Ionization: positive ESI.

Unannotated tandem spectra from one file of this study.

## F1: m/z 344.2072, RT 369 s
344.208 100

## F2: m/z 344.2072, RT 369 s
344.208 100
92.029 52

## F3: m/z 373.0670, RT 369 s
315.087 100
343.065 34
74.097 29
79.022 14
316.091 14
300.063 11

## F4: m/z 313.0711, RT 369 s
313.071 100

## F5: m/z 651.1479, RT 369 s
337.069 100

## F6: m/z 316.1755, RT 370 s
257.054 100
255.034 76
299.149 74
316.176 68
294.041 29
226.033 28
239.062 20
227.052 18
276.049 16
300.152 11
258.053 9

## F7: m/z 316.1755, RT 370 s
301.066 100
239.128 17
267.123 17
299.149 16
207.102 13
273.072 11
300.064 8
179.107 8
168.005 4
165.091 4
169.009 4
79.021 3

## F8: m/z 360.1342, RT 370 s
360.134 100
321.128 64

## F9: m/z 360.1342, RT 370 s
321.128 100
92.031 93

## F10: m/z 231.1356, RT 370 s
231.135 100
101.003 62

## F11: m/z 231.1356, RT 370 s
231.136 100
92.029 95
101.003 71
84.960 48

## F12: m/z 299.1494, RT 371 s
257.054 100
255.034 76
299.149 74
294.041 29
226.033 28
239.062 20
276.049 16
258.053 9
